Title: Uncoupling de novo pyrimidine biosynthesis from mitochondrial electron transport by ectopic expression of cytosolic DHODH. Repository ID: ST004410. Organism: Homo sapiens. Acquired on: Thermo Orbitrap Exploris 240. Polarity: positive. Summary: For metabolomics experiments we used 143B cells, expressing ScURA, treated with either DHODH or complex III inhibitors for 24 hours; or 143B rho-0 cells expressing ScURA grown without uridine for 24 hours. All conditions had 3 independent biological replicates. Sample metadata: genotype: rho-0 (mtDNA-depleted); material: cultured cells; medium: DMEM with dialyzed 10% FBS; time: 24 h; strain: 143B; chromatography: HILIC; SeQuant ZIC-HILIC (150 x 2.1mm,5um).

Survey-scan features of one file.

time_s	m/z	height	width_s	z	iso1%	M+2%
423	399.187	8.9e4	7	-	-	-
423	241.180	8.4e4	8	-	-	-
423	430.229	7.8e4	5	-	-	-
423	503.208	6.4e4	8	-	-	-
423	125.071	6.1e4	9	-	-	-
423	159.113	5.5e4	11	-	-	-
424	120.067	9.4e5	6	-	-	-
424	250.051	5.3e5	9	1	14	-
424	164.029	4.9e5	10	-	-	-
424	120.069	4.1e5	5	-	-	-
424	810.133	3.7e5	12	1	37	-
424	414.102	2.2e5	8	-	-	-
424	445.165	2.0e5	10	-	-	-
424	760.585	1.9e5	27	1	62	-
424	226.180	1.7e5	33	-	-	-
424	263.074	1.5e5	10	-	-	-
424	365.105	1.5e5	9	-	-	-
424	305.070	1.4e5	6	-	-	-
424	120.071	1.3e5	6	-	-	-
424	732.554	1.2e5	12	1	53	-
424	198.043	9.8e4	7	-	-	-
424	375.117	8.7e4	7	-	-	-
424	396.129	8.4e4	6	-	-	-
424	315.301	7.8e4	7	-	-	-
424	170.057	6.4e4	7	-	-	-
424	182.118	5.2e4	19	-	-	-
425	406.132	6.3e5	21	1	22	-
425	358.197	1.6e5	9	-	-	-
425	535.108	1.5e5	6	-	-	-
425	338.051	1.2e5	16	-	-	-
425	144.982	1.2e5	19	-	-	-
425	438.079	1.1e5	6	-	-	-
425	123.055	9.1e4	30	-	-	-
425	198.953	8.0e4	5	-	-	-
425	380.151	7.8e4	6	-	-	-
425	506.132	7.6e4	5	-	-	-
425	98.060	7.4e4	14	-	-	-
425	314.269	6.5e4	36	-	-	-
425	64.778	5.2e4	6	-	-	-
426	64.527	1.0e6	8	-	-	-
426	513.126	5.9e5	9	-	-	-
426	401.214	2.4e5	11	-	-	-
426	332.147	2.1e5	9	-	-	-
426	298.064	2.0e5	8	-	-	-
426	257.067	2.0e5	8	-	-	-
426	84.044	1.8e5	13	-	-	-
426	436.084	1.8e5	6	-	-	-
426	366.133	1.3e5	8	-	-	-
426	83.060	1.1e5	7	-	-	-
426	203.052	1.0e5	3	-	-	-
426	335.279	9.3e4	14	-	-	-
426	338.182	9.1e4	7	-	-	-
426	147.076	9.1e4	6	-	-	-
426	209.154	8.8e4	9	-	-	-
426	95.060	8.7e4	24	-	-	-
426	306.264	7.4e4	13	-	-	-
426	89.107	6.6e4	13	-	-	-
426	238.180	6.6e4	9	-	-	-
426	70.023	6.4e4	6	-	-	-
426	73.028	6.1e4	14	-	-	-
426	170.117	5.8e4	19	-	-	-
426	121.063	2.0e5	9	-	-	-
426	328.197	1.7e5	83	-	-	-
426	208.061	1.6e5	7	-	-	-
426	112.087	1.4e5	6	-	-	-
426	385.154	1.3e5	8	-	-	-
426	312.165	1.1e5	35	-	-	-
426	317.182	1.1e5	6	-	-	-
426	251.017	1.0e5	6	-	-	-
426	313.176	9.2e4	25	-	-	-
426	337.091	9.0e4	14	-	-	-
426	479.091	7.7e4	10	-	-	-
426	373.208	6.2e4	7	-	-	-
427	421.132	3.9e5	8	-	-	-
427	158.165	1.1e5	27	-	-	-
427	576.124	9.7e4	6	-	-	-
427	378.285	9.5e4	10	-	-	-
427	174.087	8.9e4	11	-	-	-
427	101.060	8.1e4	9	-	-	-
427	336.180	7.3e4	6	-	-	-
428	258.135	2.2e5	7	-	-	-
428	552.146	1.8e5	7	-	-	-
428	115.123	1.4e5	25	-	-	-
428	241.216	1.2e5	36	-	-	-
428	405.144	7.5e4	9	-	-	-
429	574.128	2.1e5	10	-	-	-
429	347.604	1.4e5	10	-	-	-
429	178.123	1.2e5	32	-	-	-
429	259.102	1.2e5	7	-	-	-
429	225.168	8.2e4	20	-	-	-
429	128.071	7.3e4	46	-	-	-
429	687.333	7.2e4	7	-	-	-
430	247.140	1.0e6	11	-	-	-
430	595.153	2.2e5	6	-	-	-
430	507.154	1.7e5	7	-	-	-
430	112.087	8.9e4	7	-	-	-
431	566.174	1.5e5	13	-	-	-
431	128.803	1.0e5	7	-	-	-
432	470.202	4.6e5	18	-	-	-
432	277.084	3.0e5	14	-	-	-
432	178.107	1.5e5	34	-	-	-
433	748.283	5.9e5	12	-	-	-
433	662.738	4.5e5	7	2	60	-
433	126.022	2.0e5	5	-	-	-
433	166.063	1.8e5	12	-	-	-
433	258.329	1.6e5	15	-	-	-
433	635.172	1.6e5	5	-	-	-
433	586.183	1.5e5	5	-	-	-
433	238.129	1.4e5	140	-	-	-
433	166.107	1.3e5	10	-	-	-
433	690.191	8.9e4	5	-	-	-
434	514.188	5.4e5	13	-	-	-
434	642.739	4.7e5	7	2	50	-
434	226.927	3.8e5	14	-	-	-
434	98.985	2.8e5	10	-	-	-
434	98.984	2.4e5	11	-	-	-
434	283.110	2.4e5	10	-	-	-
434	291.253	2.3e5	10	-	-	-
434	593.190	2.2e5	7	-	-	-
434	673.733	2.0e5	9	-	-	-
434	534.688	1.8e5	7	-	-	-
435	258.126	9.4e5	10	-	-	-
435	526.198	8.7e5	11	2	53	-
435	553.169	8.3e5	11	-	-	-
435	772.316	7.9e5	7	1	28	-
435	284.107	6.3e5	10	-	-	-
435	124.999	4.0e5	11	-	-	-
435	71.073	3.2e5	10	-	-	-
435	309.129	2.8e5	16	-	-	-
435	269.211	1.9e5	12	-	-	-
435	726.301	1.9e5	7	-	-	-
435	219.134	1.7e5	18	-	-	-
435	771.792	1.5e5	8	-	-	-
436	258.091	7.3e5	8	-	-	-
436	794.800	4.6e5	8	-	-	-
436	654.750	4.3e5	7	2	84	-
436	284.170	3.6e5	219	-	-	-
436	375.199	2.7e5	14	-	-	-
436	60.081	2.4e5	9	-	-	-
436	361.088	2.2e5	7	-	-	-
436	252.144	1.7e5	39	-	-	-
436	427.161	1.6e5	6	-	-	-
436	397.646	1.6e5	10	-	-	-
436	523.199	1.4e5	9	-	-	-
436	64.778	1.3e5	15	-	-	-
436	396.332	1.3e5	13	-	-	-
436	471.194	1.2e5	17	-	-	-
436	388.254	1.2e5	16	-	-	-
436	178.123	1.1e5	9	-	-	-
436	231.098	1.0e5	25	-	-	-
437	537.697	8.1e5	11	-	-	-
437	534.187	5.4e5	11	-	-	-
437	408.644	4.3e5	12	-	-	-
437	405.635	3.7e5	10	-	-	-
437	261.605	2.2e5	8	-	-	-
437	128.804	1.4e5	7	-	-	-
437	257.890	1.4e5	16	-	-	-
437	468.623	1.3e5	13	-	-	-
438	261.117	1.0e6	10	-	-	-
438	64.527	8.8e5	9	-	-	-
438	362.084	8.4e5	12	-	-	-
438	194.118	5.8e5	49	-	-	-
438	214.099	4.0e5	4	-	-	-
438	64.778	3.0e5	11	-	-	-
438	86.096	2.9e5	12	-	-	-
438	451.187	2.9e5	14	-	-	-
438	86.097	2.2e5	12	-	-	-
438	749.286	1.9e5	9	-	-	-
438	694.726	1.9e5	11	-	-	-
438	364.702	1.7e5	8	-	-	-
438	446.159	1.7e5	13	-	-	-
438	554.172	1.6e5	12	-	-	-
438	70.065	1.1e5	20	-	-	-
438	332.186	1.0e5	32	-	-	-
438	210.196	8.4e4	7	-	-	-
439	514.689	2.3e5	13	-	-	-
439	543.173	2.1e5	9	2	85	-
439	761.589	8.8e4	11	-	-	-
439	389.180	3.2e5	8	-	-	-
439	170.058	2.1e5	11	-	-	-
439	238.129	1.9e5	13	-	-	-
439	83.060	1.7e5	5	-	-	-
439	380.301	1.1e5	6	-	-	-
440	221.019	2.9e5	23	-	-	-
440	226.925	2.1e5	23	-	-	-
440	240.144	1.7e5	52	-	-	-
440	350.121	1.4e5	6	-	-	-
440	91.052	1.0e5	6	-	-	-
440	70.023	8.6e4	18	-	-	-
440	223.181	8.1e4	8	-	-	-
441	230.096	3.3e5	10	-	-	-
441	298.186	1.2e5	33	-	-	-
441	403.077	1.1e5	6	-	-	-
441	101.060	9.9e4	6	-	-	-
442	456.056	2.6e5	22	-	-	-
442	760.585	1.4e5	40	-	-	-
442	592.198	1.0e5	5	-	-	-
442	209.173	5.4e4	9	-	-	-
443	386.169	5.0e5	8	-	-	-
443	241.155	4.7e5	48	-	-	-
443	130.050	4.0e5	4	-	-	-
443	306.181	3.7e5	12	-	-	-
443	133.074	2.8e5	7	-	-	-
443	226.180	2.5e5	9	-	-	-
443	216.067	2.0e5	6	-	-	-
443	212.102	1.9e5	8	-	-	-
443	156.991	1.7e5	17	-	-	-
443	343.165	1.6e5	9	-	-	-
443	196.080	1.5e5	40	-	-	-
443	225.196	1.5e5	34	-	-	-
443	64.778	1.5e5	4	-	-	-
443	168.069	1.3e5	5	-	-	-
443	126.136	1.2e5	11	-	-	-
443	213.092	1.0e5	11	-	-	-
443	111.092	1.0e5	17	-	-	-
443	330.140	1.0e5	16	-	-	-
443	131.081	9.3e4	4	-	-	-
443	310.113	9.1e4	5	-	-	-
443	95.060	8.9e4	13	-	-	-
443	167.154	8.4e4	12	-	-	-
443	365.206	8.4e4	5	-	-	-
443	878.318	7.2e4	8	-	-	-
443	133.061	6.7e4	6	-	-	-
443	237.196	6.7e4	8	-	-	-
443	197.129	6.4e4	6	-	-	-
444	129.068	5.8e5	7	-	-	-
444	86.060	3.3e5	10	-	-	-
444	335.095	3.1e5	10	-	-	-
444	198.048	2.5e5	5	-	-	-
444	406.132	2.4e5	6	-	-	-
444	106.086	2.0e5	11	-	-	-
444	176.066	1.9e5	7	-	-	-
444	103.087	6.2e4	8	-	-	-
444	128.071	5.1e4	9	-	-	-
445	251.124	8.9e5	10	1	12	-
445	587.176	3.4e5	10	1	20	-
445	250.051	2.9e5	10	-	-	-
445	129.062	2.9e5	6	-	-	-
445	688.115	2.2e5	7	1	30	-
445	176.092	1.9e5	8	-	-	-
445	129.070	1.5e5	5	-	-	-
446	666.133	9.1e5	10	1	30	-
446	193.134	7.4e4	8	-	-	-
446	225.168	7.2e4	6	-	-	-
446	565.194	5.2e4	5	-	-	-
447	405.209	8.3e5	9	1	18	-
447	235.634	2.4e5	13	-	-	-
447	322.143	1.9e5	7	-	-	-
447	294.155	1.5e5	13	-	-	-
447	339.264	9.4e4	11	-	-	-
447	89.107	7.4e4	15	-	-	-
447	172.152	7.2e4	8	-	-	-
447	139.018	7.1e4	7	-	-	-
448	83.060	1.0e6	9	-	-	-
448	352.055	2.2e5	10	-	-	-
448	217.129	2.0e5	9	-	-	-
448	436.150	1.3e5	6	-	-	-
449	148.073	7.9e5	4	-	-	-
449	191.040	5.0e5	7	-	-	-
449	365.105	1.6e5	10	-	-	-
449	469.071	9.3e4	12	-	-	-
449	209.154	6.9e4	7	-	-	-
450	275.135	4.8e5	6	-	-	-
450	541.161	2.7e5	8	1	24	-
450	370.052	2.2e5	10	-	-	-
450	530.219	9.8e4	7	-	-	-
450	520.106	8.6e4	6	-	-	-
450	213.148	7.4e4	13	-	-	-
450	237.185	6.9e4	10	-	-	-
450	377.203	6.7e4	10	-	-	-
450	253.216	6.5e4	9	-	-	-
450	289.049	6.1e4	9	-	-	-
451	185.032	4.2e5	8	-	-	-
451	151.048	4.0e5	10	-	-	-
451	498.124	2.5e5	6	-	-	-
451	337.109	1.7e5	8	-	-	-
451	331.093	9.8e4	11	-	-	-
451	372.223	6.2e4	8	-	-	-
451	130.046	5.5e5	7	-	-	-
451	344.228	1.4e5	22	-	-	-
451	196.126	1.1e5	25	-	-	-
451	170.096	8.5e4	14	-	-	-
451	378.285	7.6e4	12	-	-	-
451	476.130	5.2e4	6	-	-	-
452	147.069	3.6e5	12	-	-	-
452	152.032	3.4e5	9	-	-	-
452	315.127	3.2e5	9	-	-	-
452	246.181	2.3e5	11	-	-	-
452	359.168	2.2e5	14	-	-	-
452	477.162	1.8e5	7	-	-	-
452	371.047	1.6e5	8	-	-	-
452	516.122	1.1e5	8	-	-	-
452	677.136	8.1e4	12	-	-	-
452	279.159	7.3e4	11	-	-	-
452	89.071	5.2e4	10	-	-	-
453	147.070	8.4e5	14	-	-	-
453	130.046	6.8e5	6	-	-	-
453	686.099	5.6e5	17	1	23	-
453	147.050	3.1e5	4	-	-	-
453	315.115	7.2e4	9	-	-	-
454	293.146	9.3e5	10	1	21	-
454	495.134	1.9e5	8	-	-	-
454	80.050	1.7e5	7	-	-	-
454	333.564	1.5e5	12	-	-	-
454	241.216	1.1e5	7	-	-	-
454	199.169	8.4e4	19	-	-	-
454	360.160	8.4e4	14	-	-	-
455	171.076	6.0e5	11	-	-	-
455	349.066	2.3e5	7	-	-	-
455	832.167	1.4e5	7	-	-	-
455	655.154	1.3e5	13	-	-	-
455	306.264	1.1e5	15	-	-	-
455	75.032	7.6e4	7	-	-	-
456	132.105	1.9e5	9	-	-	-
456	244.023	1.7e5	9	-	-	-
456	272.258	1.6e5	9	-	-	-
456	497.130	1.3e5	7	-	-	-
456	348.064	1.1e5	7	-	-	-
457	131.047	4.4e5	12	-	-	-
457	226.927	2.2e5	17	-	-	-
457	183.160	1.6e5	46	-	-	-
457	559.158	1.3e5	9	-	-	-
457	761.589	1.1e5	9	-	-	-
457	100.077	1.1e5	7	-	-	-
457	85.052	1.1e5	10	-	-	-
458	73.791	5.9e5	11	-	-	-
458	148.083	5.4e5	6	-	-	-
458	147.083	5.2e5	11	-	-	-
458	147.084	4.6e5	6	-	-	-
458	147.101	3.7e5	12	-	-	-
458	147.089	3.3e5	10	-	-	-
458	542.068	2.7e5	13	-	-	-
458	189.123	2.4e5	14	-	-	-
458	428.037	1.6e5	9	-	-	-
459	130.054	3.4e5	11	-	-	-
459	325.179	2.3e5	6	-	-	-
459	225.054	2.2e5	11	-	-	-
459	510.080	1.5e5	5	-	-	-
459	96.081	1.3e5	11	-	-	-
459	73.902	1.3e5	8	-	-	-
459	213.101	1.0e5	17	-	-	-
459	313.176	7.1e4	13	-	-	-
460	146.092	5.6e5	9	-	-	-
460	115.075	3.0e5	11	-	-	-
460	454.160	2.6e5	10	-	-	-
460	247.227	1.9e5	330	-	-	-
460	133.099	1.5e5	7	-	-	-
460	269.211	1.4e5	37	-	-	-
460	278.171	1.2e5	8	-	-	-
460	299.258	1.0e5	13	-	-	-
460	335.279	9.8e4	32	-	-	-
460	79.054	6.6e4	7	-	-	-
461	113.107	1.3e5	37	-	-	-
461	286.151	1.1e5	7	-	-	-
461	279.093	1.0e5	15	-	-	-
461	220.133	8.2e4	14	-	-	-
461	524.058	6.6e4	6	-	-	-
462	308.078	6.0e5	10	-	-	-
462	308.109	1.8e5	10	-	-	-
462	220.082	1.4e5	7	-	-	-
462	684.203	9.0e4	17	-	-	-
462	304.162	8.3e4	8	-	-	-
463	97.065	9.1e4	17	-	-	-
464	308.072	2.3e5	5	-	-	-
464	291.065	1.9e5	8	-	-	-
464	366.006	1.6e5	9	-	-	-
464	396.332	1.5e5	4	-	-	-
464	290.080	1.2e5	16	-	-	-
464	267.195	6.1e4	10	-	-	-
465	77.023	5.0e5	11	-	-	-
465	233.059	5.0e5	11	-	-	-
465	76.021	4.6e5	9	-	-	-
465	177.033	2.9e5	12	-	-	-
465	364.011	2.8e5	10	-	-	-
465	501.168	1.3e5	9	-	-	-
465	77.022	1.3e5	12	-	-	-
465	193.134	9.4e4	9	-	-	-
465	732.554	8.1e4	7	-	-	-
465	345.084	7.8e4	8	-	-	-
465	240.152	5.7e4	10	-	-	-
466	179.048	1.0e6	12	1	7	-
466	114.091	9.5e5	7	-	-	-
466	144.982	5.7e5	13	-	-	-
466	289.049	3.0e5	11	1	21	-
466	162.022	2.0e5	13	-	-	-
466	245.059	1.8e5	9	-	-	-
466	298.097	1.5e5	33	-	-	-
466	76.022	8.6e4	8	-	-	-
466	77.274	7.0e4	7	-	-	-
466	131.081	6.9e4	6	-	-	-
466	101.107	6.6e4	9	-	-	-
466	322.071	5.9e4	7	-	-	-
466	195.123	7.3e5	18	-	-	-
466	306.075	4.9e5	13	-	-	-
466	146.981	2.8e5	11	-	-	-
466	68.353	2.6e5	10	-	-	-
466	360.150	2.3e5	11	-	-	-
466	521.175	1.0e5	13	-	-	-
466	144.066	1.0e5	8	-	-	-
466	251.185	8.9e4	8	-	-	-
